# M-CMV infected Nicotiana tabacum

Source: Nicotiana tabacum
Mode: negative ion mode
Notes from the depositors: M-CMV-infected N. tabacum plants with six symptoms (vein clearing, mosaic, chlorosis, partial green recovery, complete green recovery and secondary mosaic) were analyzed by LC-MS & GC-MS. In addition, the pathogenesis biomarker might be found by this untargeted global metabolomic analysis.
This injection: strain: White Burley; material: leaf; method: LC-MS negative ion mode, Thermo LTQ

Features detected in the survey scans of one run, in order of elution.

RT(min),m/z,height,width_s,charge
4.73,286.7,1.2e3,4,-
4.73,598.7,1.2e3,2,-
4.73,251.0,5.9e3,3,-
4.73,746.3,3.2e3,2,-
4.73,499.4,2.4e3,4,-
4.73,524.5,2.2e3,2,-
4.73,268.1,1.6e3,3,-
4.73,314.9,1.3e3,7,-
4.73,536.8,1.2e3,4,-
4.74,523.4,3.8e3,2,-
4.74,250.4,2.5e3,6,-
4.74,525.4,1.6e3,3,-
4.74,212.1,1.4e3,13,-
4.74,567.5,1.3e3,5,-
4.74,629.3,1.2e3,12,-
4.74,597.5,1.1e3,11,-
4.74,737.3,1.0e3,5,1
4.75,328.3,3.9e3,5,-
4.75,333.2,2.1e3,5,-
4.75,238.3,1.3e3,3,-
4.75,390.3,1.2e3,3,-
4.76,270.3,6.0e3,2,-
4.76,712.4,5.1e3,3,1
4.76,423.2,1.1e3,2,-
4.77,569.1,9.9e3,2,1
4.77,377.1,9.7e3,2,1
4.77,239.2,3.8e3,2,-
4.77,522.3,2.3e3,2,-
4.77,392.6,2.3e3,4,-
4.77,603.1,2.0e3,2,-
4.77,586.2,1.9e3,2,-
4.77,428.4,1.5e3,3,-
4.77,240.2,1.5e3,7,-
4.77,261.2,1.4e3,4,-
4.77,314.4,1.1e3,5,-
4.77,395.3,5.4e3,2,1
4.77,214.2,2.3e3,4,-
4.77,625.3,1.4e3,4,-
4.78,305.2,6.3e3,2,1
4.78,364.3,1.1e3,5,-
4.79,354.3,3.7e3,2,-
4.79,355.3,2.0e3,2,-
4.79,356.3,1.8e3,3,-
4.79,618.8,1.5e3,2,-
4.80,160.3,2.8e3,4,-
4.80,96.1,1.5e3,9,-
4.80,728.3,1.3e3,2,-
4.80,423.3,1.2e3,4,-
4.80,641.4,1.2e3,13,-
4.80,399.3,3.9e3,4,-
4.80,688.5,1.1e3,21,-
4.80,665.3,1.1e3,4,-
4.80,562.3,1.1e3,4,-
4.80,505.1,1.0e3,6,-
4.81,299.2,2.7e3,3,-
4.81,315.3,2.2e3,2,-
4.81,526.8,1.5e3,2,1
4.81,673.4,1.2e3,2,-
4.81,962.5,1.1e3,3,-
4.82,370.6,1.1e3,4,-
4.83,517.3,1.9e3,7,-
4.83,469.3,1.5e3,6,-
4.83,263.2,1.4e3,2,-
4.83,272.6,1.1e3,8,-
4.84,403.4,4.4e3,3,1
4.84,279.3,2.2e3,6,-
4.84,575.4,1.8e3,2,-
4.84,498.7,1.7e3,6,-
4.84,414.6,1.7e3,4,-
4.84,456.4,1.4e3,4,-
4.84,348.3,1.3e3,3,-
4.84,374.3,1.2e3,12,-
4.84,307.3,7.3e3,2,-
4.84,403.2,4.4e3,3,1
4.84,371.4,2.3e3,2,-
4.84,468.4,1.5e3,2,-
4.84,644.5,1.1e3,6,-
4.84,631.4,1.1e3,13,-
4.85,637.2,2.1e3,2,-
4.85,571.3,1.4e3,5,-
4.86,645.4,2.2e3,2,1
4.86,352.5,1.6e3,4,-
4.86,441.2,1.1e3,9,-
4.86,475.2,1.0e3,7,-
4.86,709.5,1.0e3,6,-
4.87,681.1,1.3e3,6,-
4.87,473.4,1.1e3,4,-
4.87,458.4,1.0e3,11,-
4.88,584.3,5.9e3,2,1
4.88,543.4,2.0e3,6,-
4.88,669.6,1.5e3,8,-
4.88,291.3,1.2e3,3,-
4.88,606.5,1.1e3,7,-
4.88,713.0,1.1e3,2,-
4.88,366.1,1.0e3,4,-
4.88,655.3,1.0e3,3,-
4.88,600.3,1.0e3,4,-
4.88,572.3,1.0e3,6,-
4.88,287.3,7.4e3,2,-
4.88,505.4,5.2e3,3,-
4.88,393.2,4.3e3,3,-
4.88,619.4,3.0e3,2,-
4.88,890.4,2.5e3,3,-
4.88,589.5,1.7e3,4,-
4.88,588.5,1.2e3,5,-
4.88,507.3,1.1e3,6,-
4.88,699.1,1.1e3,4,-
4.89,425.1,6.6e3,2,1
4.89,490.2,3.3e3,3,-
4.90,169.2,4.2e3,2,-
4.90,433.4,3.7e3,3,1
4.90,423.3,3.6e3,1,1
4.90,365.2,1.9e3,6,-
4.90,759.0,1.5e3,6,-
4.91,499.3,7.6e3,2,1
4.91,491.3,5.3e3,2,-
4.91,448.5,4.0e3,3,-
4.91,380.2,2.6e3,1,-
4.91,136.1,2.6e3,56,-
4.91,251.3,2.5e3,6,-
4.91,382.2,2.0e3,1,-
4.91,364.6,2.0e3,3,-
4.91,252.2,1.4e3,6,-
4.91,579.5,1.2e3,3,-
4.91,487.3,1.1e3,6,-
4.91,828.6,1.0e3,3,-
4.92,265.2,5.2e3,2,-
4.92,339.3,4.4e3,2,-
4.92,667.5,4.4e3,5,-
4.92,410.3,3.7e3,3,-
4.92,463.2,3.3e3,3,-
4.92,609.4,2.3e3,5,1
4.92,495.2,2.0e3,5,1
4.92,494.4,1.7e3,4,-
4.92,498.4,1.6e3,6,-
4.92,698.2,1.3e3,5,-
4.92,775.6,1.2e3,5,-
4.92,504.5,1.1e3,21,-
4.92,741.4,1.1e3,9,-
4.92,704.8,1.1e3,5,-
4.92,694.5,1.0e3,4,-
4.92,440.2,9.9e3,3,-
4.92,481.1,4.0e3,4,-
4.92,795.4,2.9e3,4,1
4.92,480.5,1.9e3,8,-
4.92,564.7,1.5e3,2,-
4.92,268.4,1.2e3,8,-
4.93,759.5,4.7e3,2,1
4.93,201.2,3.3e3,2,-
4.93,403.3,2.9e3,2,-
4.93,876.8,2.3e3,2,-
4.93,207.1,1.6e3,25,-
4.93,730.2,1.3e3,4,-
4.93,475.2,1.2e3,6,-
4.93,412.3,1.2e3,5,-
4.93,742.6,1.0e3,6,-
4.94,393.1,7.0e3,2,-
4.94,503.4,3.2e3,4,-
4.94,401.3,2.9e3,2,-
4.94,400.5,2.2e3,5,-
4.94,518.7,1.9e3,5,-
4.94,965.9,1.8e3,3,-
4.94,618.5,1.5e3,8,-
4.94,626.3,1.5e3,2,-
4.94,361.2,1.4e3,8,-
4.94,576.6,1.3e3,4,-
4.94,575.1,1.3e3,4,-
4.94,517.4,1.0e3,3,-
4.94,374.3,1.0e3,5,-
4.94,897.5,1.0e3,4,-
4.94,632.3,9.8e2,3,-
4.94,321.2,8.3e3,2,1
4.94,331.3,7.5e3,5,-
4.94,291.3,6.2e3,1,-
4.94,435.4,5.5e3,3,1
4.94,461.4,5.0e3,3,1
4.94,344.6,1.9e3,6,-
4.94,671.4,1.4e3,6,-
4.94,493.4,1.3e3,4,-
4.94,289.2,1.2e3,10,-
4.94,540.4,1.1e3,5,-
4.95,277.3,9.4e3,2,1
4.95,629.4,2.2e3,3,-
4.95,351.3,2.1e3,3,-
4.95,230.1,1.5e3,4,-
4.95,539.3,1.5e3,3,-
4.95,712.5,1.1e3,4,-
4.95,538.4,1.0e3,4,-
4.95,837.2,1.0e3,4,-
4.95,648.6,9.9e2,6,-
4.96,287.3,6.2e3,2,-
4.96,211.1,4.7e3,2,-
4.96,715.2,3.4e3,2,-
4.96,354.3,3.1e3,2,-
4.96,342.3,1.8e3,5,-
4.96,238.4,1.8e3,6,-
4.96,776.5,1.5e3,5,-
4.96,438.4,1.4e3,3,-
4.96,584.4,1.3e3,3,-
4.96,812.5,1.2e3,9,-
